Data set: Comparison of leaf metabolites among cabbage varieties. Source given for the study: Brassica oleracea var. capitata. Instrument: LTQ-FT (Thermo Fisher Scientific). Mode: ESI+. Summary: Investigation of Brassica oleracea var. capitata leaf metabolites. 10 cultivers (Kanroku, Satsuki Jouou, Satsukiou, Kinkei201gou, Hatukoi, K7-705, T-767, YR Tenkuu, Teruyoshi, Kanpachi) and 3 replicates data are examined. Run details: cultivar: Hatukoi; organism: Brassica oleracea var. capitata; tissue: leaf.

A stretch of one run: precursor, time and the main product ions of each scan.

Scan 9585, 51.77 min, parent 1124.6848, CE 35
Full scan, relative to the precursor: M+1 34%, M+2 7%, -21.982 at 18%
mz = [994.6157, 995.6880, 1038.7152, 1065.5913, 1066.6035, 1096.6530, 1105.6592, 1106.6514]
i = [5, 7, 4, 58, 100, 3, 13, 26]

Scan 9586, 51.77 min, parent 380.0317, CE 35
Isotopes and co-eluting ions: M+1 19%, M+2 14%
mz = [311.9604]
i = [100]

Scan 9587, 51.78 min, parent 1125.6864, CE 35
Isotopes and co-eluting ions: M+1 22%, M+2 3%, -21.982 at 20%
mz = [995.6135, 996.6213, 1039.6689, 1065.8682, 1066.6667, 1067.5867, 1096.6624, 1106.6494, 1107.6697]
i = [7, 6, 4, 12, 100, 94, 4, 24, 23]

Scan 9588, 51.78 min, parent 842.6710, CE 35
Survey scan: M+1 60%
mz = [599.4576, 662.4648, 680.4481, 824.5447]
i = [4, 9, 100, 9]

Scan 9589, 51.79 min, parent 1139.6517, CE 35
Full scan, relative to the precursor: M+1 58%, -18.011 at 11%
mz = [1010.6649, 1081.5833, 1121.5936]
i = [3, 100, 39]

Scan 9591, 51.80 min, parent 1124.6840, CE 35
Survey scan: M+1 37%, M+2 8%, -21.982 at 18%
mz = [994.5671, 995.6091, 1038.5729, 1065.6902, 1066.6567, 1096.6748, 1105.6179, 1106.6302]
i = [6, 7, 5, 71, 100, 4, 17, 26]

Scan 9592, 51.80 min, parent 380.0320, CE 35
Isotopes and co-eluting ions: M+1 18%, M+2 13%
mz = [311.9271]
i = [100]

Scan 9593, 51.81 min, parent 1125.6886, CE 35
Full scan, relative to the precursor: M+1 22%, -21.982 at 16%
mz = [995.5117, 996.6035, 1066.5862, 1067.6351, 1096.6846, 1106.6516, 1107.6899]
i = [7, 4, 100, 70, 3, 22, 18]

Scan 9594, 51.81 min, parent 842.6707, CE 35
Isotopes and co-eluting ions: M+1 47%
mz = [599.4943, 662.5960, 680.4760, 753.8939, 824.5098]
i = [4, 13, 100, 4, 6]

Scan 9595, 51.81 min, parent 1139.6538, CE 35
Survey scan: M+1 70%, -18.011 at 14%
mz = [1010.5862, 1081.5686, 1121.6068]
i = [4, 100, 41]

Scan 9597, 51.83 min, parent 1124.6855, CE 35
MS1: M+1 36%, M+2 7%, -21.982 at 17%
mz = [994.5745, 995.6785, 1037.7590, 1065.7102, 1066.6160, 1095.5750, 1096.6097, 1105.6477, 1106.6975]
i = [7, 6, 3, 100, 95, 4, 3, 22, 25]

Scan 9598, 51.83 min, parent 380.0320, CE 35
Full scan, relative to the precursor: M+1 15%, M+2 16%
mz = [311.9656]
i = [100]

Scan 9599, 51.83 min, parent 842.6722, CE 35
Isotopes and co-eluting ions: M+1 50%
mz = [599.3598, 662.4857, 680.4195, 806.5402]
i = [7, 8, 100, 3]

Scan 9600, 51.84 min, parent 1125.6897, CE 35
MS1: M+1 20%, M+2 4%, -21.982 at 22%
mz = [995.4631, 996.6699, 1038.6426, 1066.6140, 1067.6129, 1097.5192, 1106.5939, 1107.6136]
i = [7, 3, 3, 100, 67, 3, 22, 16]

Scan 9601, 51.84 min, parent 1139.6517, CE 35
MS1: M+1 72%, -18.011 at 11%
mz = [1010.5680, 1081.5753, 1121.6001]
i = [4, 100, 40]

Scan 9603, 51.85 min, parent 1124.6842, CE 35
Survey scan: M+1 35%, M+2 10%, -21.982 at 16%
mz = [863.5787, 994.6313, 995.6334, 1038.6349, 1065.7126, 1066.6245, 1095.6337, 1096.7827, 1105.6584, 1106.6702]
i = [3, 8, 7, 4, 100, 99, 3, 3, 21, 24]

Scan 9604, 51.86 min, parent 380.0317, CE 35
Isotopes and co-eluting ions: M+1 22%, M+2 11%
mz = [311.9583]
i = [100]

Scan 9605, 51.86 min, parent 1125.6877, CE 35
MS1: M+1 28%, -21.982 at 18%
mz = [995.6138, 996.6118, 1039.6499, 1066.0505, 1066.7410, 1067.6404, 1097.6188, 1106.6204, 1107.6597]
i = [6, 7, 5, 12, 75, 100, 4, 18, 29]

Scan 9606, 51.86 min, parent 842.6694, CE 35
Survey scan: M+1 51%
mz = [595.5377, 662.5870, 680.3948, 745.9969, 824.5786]
i = [5, 11, 100, 3, 10]

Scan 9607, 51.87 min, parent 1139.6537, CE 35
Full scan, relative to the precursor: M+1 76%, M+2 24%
mz = [1010.6382, 1081.5460, 1121.6014]
i = [5, 100, 40]

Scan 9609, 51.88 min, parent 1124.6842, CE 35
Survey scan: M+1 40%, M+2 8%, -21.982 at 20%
mz = [994.5559, 995.5854, 1037.6064, 1038.5952, 1065.6929, 1066.6344, 1095.6035, 1096.6410, 1105.6234, 1106.6577]
i = [7, 6, 3, 3, 100, 94, 4, 3, 26, 23]

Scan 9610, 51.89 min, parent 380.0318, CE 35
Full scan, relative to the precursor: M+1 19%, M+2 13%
mz = [311.9346]
i = [100]

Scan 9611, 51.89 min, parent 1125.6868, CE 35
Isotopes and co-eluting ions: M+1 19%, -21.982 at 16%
mz = [995.4951, 996.5417, 1038.6558, 1039.6523, 1066.5540, 1067.6187, 1096.5234, 1106.6382, 1107.6515]
i = [7, 5, 3, 3, 100, 85, 4, 24, 22]

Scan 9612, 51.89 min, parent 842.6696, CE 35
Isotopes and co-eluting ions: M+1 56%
mz = [599.5237, 662.6129, 680.4422, 824.4481]
i = [5, 12, 100, 7]

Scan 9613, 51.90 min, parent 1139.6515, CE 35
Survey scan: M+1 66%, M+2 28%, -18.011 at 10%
mz = [1010.5479, 1081.5968, 1121.5957]
i = [3, 100, 38]

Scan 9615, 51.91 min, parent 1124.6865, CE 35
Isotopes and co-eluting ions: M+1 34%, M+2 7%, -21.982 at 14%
mz = [994.5344, 995.6063, 1037.6627, 1038.6266, 1065.6814, 1066.6304, 1095.6167, 1096.6501, 1105.6472, 1106.5958]
i = [7, 7, 4, 4, 96, 100, 4, 4, 23, 25]

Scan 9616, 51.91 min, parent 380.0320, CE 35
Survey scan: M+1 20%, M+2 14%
mz = [311.9512]
i = [100]

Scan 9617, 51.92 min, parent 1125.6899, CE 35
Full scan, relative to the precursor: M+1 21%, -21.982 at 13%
mz = [995.7305, 996.6846, 1038.7924, 1066.0715, 1066.6873, 1067.6277, 1096.6656, 1097.6870, 1106.6372, 1107.6896]
i = [7, 5, 3, 22, 100, 82, 4, 4, 25, 23]

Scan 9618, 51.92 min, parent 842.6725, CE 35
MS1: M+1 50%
mz = [662.4387, 680.4068, 824.5194]
i = [7, 100, 7]

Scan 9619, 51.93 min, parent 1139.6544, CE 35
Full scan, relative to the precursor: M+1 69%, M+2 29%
mz = [1010.5303, 1053.7306, 1080.9888, 1081.6027, 1121.6030]
i = [5, 3, 11, 100, 41]

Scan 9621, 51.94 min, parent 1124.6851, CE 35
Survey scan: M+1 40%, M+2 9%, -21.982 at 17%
mz = [994.5664, 995.5752, 1038.6658, 1065.7137, 1066.6488, 1095.5786, 1096.6292, 1105.6292, 1106.6694]
i = [8, 7, 3, 96, 100, 4, 5, 22, 25]

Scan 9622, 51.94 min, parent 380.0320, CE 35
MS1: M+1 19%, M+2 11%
mz = [311.8991]
i = [100]

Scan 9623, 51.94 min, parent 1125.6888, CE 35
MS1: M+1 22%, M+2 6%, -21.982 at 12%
mz = [995.7260, 996.6421, 1038.6238, 1066.5927, 1067.6208, 1096.6233, 1106.6427, 1107.7458]
i = [5, 4, 4, 100, 59, 3, 23, 15]

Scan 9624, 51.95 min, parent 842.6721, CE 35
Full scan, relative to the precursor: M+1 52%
mz = [599.4808, 616.5704, 662.6695, 679.7938, 680.4169, 824.4269]
i = [5, 3, 14, 5, 100, 8]

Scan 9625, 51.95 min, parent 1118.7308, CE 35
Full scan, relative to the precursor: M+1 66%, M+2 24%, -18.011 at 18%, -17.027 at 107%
mz = [558.6282, 602.2281, 721.0295, 781.7499, 816.4194, 871.8666, 910.4043, 920.2854, 930.8577, 947.6454, 959.6250, 986.6621, 1003.3335, 1008.6919, 1023.0320, 1060.5289, 1089.8782, 1091.5187]
i = [10, 19, 17, 12, 12, 15, 17, 8, 11, 11, 8, 10, 12, 22, 21, 8, 28, 100]

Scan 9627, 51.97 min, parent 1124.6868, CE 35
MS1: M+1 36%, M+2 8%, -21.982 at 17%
mz = [994.6285, 995.5981, 1037.8022, 1038.6910, 1065.6504, 1066.6082, 1096.6006, 1105.6560, 1106.6555]
i = [8, 7, 4, 4, 91, 100, 4, 22, 24]

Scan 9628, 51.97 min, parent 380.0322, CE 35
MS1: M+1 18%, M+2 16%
mz = [311.9160]
i = [100]

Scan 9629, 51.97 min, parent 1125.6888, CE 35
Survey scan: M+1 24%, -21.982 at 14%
mz = [995.6305, 996.7039, 1038.6292, 1066.6396, 1067.6375, 1096.6094, 1106.5845, 1107.7072]
i = [6, 4, 3, 100, 67, 4, 22, 18]

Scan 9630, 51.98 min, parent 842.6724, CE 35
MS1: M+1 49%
mz = [560.6237, 662.5965, 680.5196, 810.8878, 824.3810]
i = [3, 14, 100, 5, 7]

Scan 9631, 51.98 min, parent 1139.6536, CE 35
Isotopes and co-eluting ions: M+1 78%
mz = [1010.7169, 1081.5754, 1121.6433]
i = [4, 100, 42]

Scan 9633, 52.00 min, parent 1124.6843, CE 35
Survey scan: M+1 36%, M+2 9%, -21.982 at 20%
mz = [994.5957, 995.5837, 1037.6492, 1065.6720, 1066.6144, 1095.6211, 1096.6332, 1105.6976, 1106.6654]
i = [9, 6, 4, 100, 91, 4, 4, 23, 24]

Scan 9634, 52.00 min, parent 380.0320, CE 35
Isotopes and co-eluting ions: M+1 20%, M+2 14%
mz = [311.8950]
i = [100]

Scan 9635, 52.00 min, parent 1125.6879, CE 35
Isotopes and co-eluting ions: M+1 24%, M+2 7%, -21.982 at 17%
mz = [995.7451, 996.6316, 1039.6792, 1065.7446, 1066.6936, 1067.6493, 1097.6160, 1106.6658, 1107.6775]
i = [5, 6, 4, 6, 88, 100, 4, 22, 26]

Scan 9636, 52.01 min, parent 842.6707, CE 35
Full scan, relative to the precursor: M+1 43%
mz = [662.5952, 680.4553, 760.6880, 824.5157]
i = [13, 100, 3, 7]

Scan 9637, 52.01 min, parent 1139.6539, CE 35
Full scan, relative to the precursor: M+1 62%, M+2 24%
mz = [1010.6814, 1081.5729, 1121.6189]
i = [3, 100, 37]

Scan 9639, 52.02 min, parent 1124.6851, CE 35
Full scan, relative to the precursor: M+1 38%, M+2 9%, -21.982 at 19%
mz = [994.5721, 995.6730, 1037.6570, 1038.6431, 1065.6957, 1066.6475, 1095.6851, 1096.6769, 1105.6714, 1106.6265]
i = [8, 7, 4, 3, 100, 89, 3, 3, 21, 24]

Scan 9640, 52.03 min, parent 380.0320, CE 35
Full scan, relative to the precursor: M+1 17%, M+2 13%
mz = [311.9052]
i = [100]

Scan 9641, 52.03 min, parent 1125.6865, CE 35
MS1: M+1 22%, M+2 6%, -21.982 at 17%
mz = [995.6385, 996.6990, 1038.6824, 1066.6166, 1067.6323, 1096.6595, 1106.5814, 1107.6230]
i = [7, 4, 4, 100, 76, 3, 20, 20]

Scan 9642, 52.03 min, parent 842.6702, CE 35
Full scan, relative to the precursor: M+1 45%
mz = [662.4473, 680.4252, 711.9097, 824.6696]
i = [12, 100, 3, 8]

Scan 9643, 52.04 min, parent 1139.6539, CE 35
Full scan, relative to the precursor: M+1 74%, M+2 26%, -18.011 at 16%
mz = [1010.5033, 1081.5481, 1121.5803]
i = [4, 100, 37]

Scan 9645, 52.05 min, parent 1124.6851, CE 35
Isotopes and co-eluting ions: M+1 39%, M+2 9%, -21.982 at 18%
mz = [994.6349, 995.6478, 1038.6271, 1065.6230, 1066.6187, 1096.6721, 1105.6790, 1106.6656]
i = [7, 7, 4, 73, 100, 5, 18, 24]

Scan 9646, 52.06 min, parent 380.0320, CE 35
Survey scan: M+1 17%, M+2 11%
mz = [311.9171]
i = [100]

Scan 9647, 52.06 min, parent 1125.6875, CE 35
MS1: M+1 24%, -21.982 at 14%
mz = [995.6470, 996.6067, 1039.6179, 1066.5868, 1067.6116, 1096.6907, 1097.7935, 1106.6464, 1107.6685]
i = [5, 6, 3, 80, 100, 3, 3, 14, 28]

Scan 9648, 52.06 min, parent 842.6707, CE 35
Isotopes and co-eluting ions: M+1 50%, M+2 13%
mz = [599.5197, 662.4479, 680.3934, 824.4747]
i = [5, 12, 100, 4]

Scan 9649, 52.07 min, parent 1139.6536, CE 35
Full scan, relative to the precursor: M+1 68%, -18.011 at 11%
mz = [1081.5894, 1111.6240, 1121.5830]
i = [100, 3, 38]

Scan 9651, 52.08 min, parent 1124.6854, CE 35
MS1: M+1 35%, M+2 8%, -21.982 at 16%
mz = [994.5803, 995.5985, 1038.6355, 1065.6794, 1066.6519, 1096.7100, 1105.6482, 1106.6035]
i = [5, 7, 3, 72, 100, 4, 18, 25]

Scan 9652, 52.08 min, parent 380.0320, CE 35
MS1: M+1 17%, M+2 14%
mz = [311.9108]
i = [100]

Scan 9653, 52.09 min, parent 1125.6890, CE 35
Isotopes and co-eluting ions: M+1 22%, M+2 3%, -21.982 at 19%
mz = [995.7239, 996.6785, 1038.6187, 1066.6196, 1067.6362, 1096.6428, 1106.6332, 1107.6384]
i = [5, 3, 3, 100, 51, 4, 23, 15]

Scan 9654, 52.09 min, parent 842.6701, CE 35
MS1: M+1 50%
mz = [662.4565, 680.5070, 824.5527]
i = [9, 100, 8]

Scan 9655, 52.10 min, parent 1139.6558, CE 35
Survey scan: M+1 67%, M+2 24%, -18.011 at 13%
mz = [1010.6531, 1081.5612, 1121.5851]
i = [4, 100, 39]

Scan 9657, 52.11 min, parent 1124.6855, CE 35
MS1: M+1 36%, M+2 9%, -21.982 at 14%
mz = [994.6034, 995.7001, 1038.6470, 1065.6439, 1066.6299, 1096.6321, 1105.6555, 1106.6249]
i = [4, 8, 4, 56, 100, 3, 13, 25]

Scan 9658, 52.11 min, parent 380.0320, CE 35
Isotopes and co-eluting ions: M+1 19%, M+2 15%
mz = [311.8976]
i = [100]

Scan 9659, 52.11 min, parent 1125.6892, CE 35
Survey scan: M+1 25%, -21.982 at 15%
mz = [995.6691, 996.6172, 1038.6455, 1066.5891, 1067.6438, 1096.6331, 1106.6753, 1107.6926]
i = [7, 5, 3, 100, 78, 4, 24, 20]

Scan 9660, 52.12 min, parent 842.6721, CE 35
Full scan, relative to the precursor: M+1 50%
mz = [599.5379, 662.4573, 680.4678, 824.5377]
i = [4, 12, 100, 10]

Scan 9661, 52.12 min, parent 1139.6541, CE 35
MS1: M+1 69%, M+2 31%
mz = [1010.5770, 1081.5542, 1121.5995]
i = [4, 100, 39]

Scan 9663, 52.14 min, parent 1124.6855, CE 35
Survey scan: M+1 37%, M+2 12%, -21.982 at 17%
mz = [994.6078, 995.6266, 1037.6630, 1038.6488, 1065.6237, 1066.6060, 1096.6624, 1105.6833, 1106.6670]
i = [7, 9, 4, 4, 94, 100, 4, 24, 27]

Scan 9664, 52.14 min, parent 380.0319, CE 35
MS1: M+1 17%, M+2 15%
mz = [311.9202]
i = [100]

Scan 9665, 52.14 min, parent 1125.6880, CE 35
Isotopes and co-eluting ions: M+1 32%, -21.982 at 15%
mz = [995.6604, 996.6731, 1039.7144, 1066.5979, 1067.6030, 1097.6532, 1106.6704, 1107.6653]
i = [6, 7, 5, 62, 100, 3, 11, 28]

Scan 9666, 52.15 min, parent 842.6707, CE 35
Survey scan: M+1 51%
mz = [599.5484, 662.5635, 680.5532, 824.4110]
i = [6, 16, 100, 11]

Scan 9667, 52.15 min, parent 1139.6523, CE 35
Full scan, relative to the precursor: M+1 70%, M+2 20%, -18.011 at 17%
mz = [1010.5088, 1081.5559, 1121.6228]
i = [4, 100, 40]

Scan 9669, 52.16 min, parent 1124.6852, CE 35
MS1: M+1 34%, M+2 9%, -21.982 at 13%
mz = [994.7104, 995.6306, 1038.4836, 1065.6515, 1066.6305, 1096.7148, 1105.6499, 1106.6553]
i = [4, 5, 4, 52, 100, 4, 12, 24]

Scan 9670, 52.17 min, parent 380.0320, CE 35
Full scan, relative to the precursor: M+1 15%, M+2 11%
mz = [311.9638]
i = [100]

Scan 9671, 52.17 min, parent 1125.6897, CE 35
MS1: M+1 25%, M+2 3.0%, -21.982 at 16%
mz = [995.6041, 996.6062, 1038.7877, 1039.7803, 1066.0839, 1066.7008, 1067.6393, 1096.5530, 1097.6698, 1106.6436, 1107.6340]
i = [9, 7, 3, 3, 22, 100, 90, 4, 3, 26, 24]

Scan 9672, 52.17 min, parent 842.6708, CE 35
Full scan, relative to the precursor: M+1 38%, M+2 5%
mz = [662.4477, 680.4371, 824.5662]
i = [12, 100, 8]
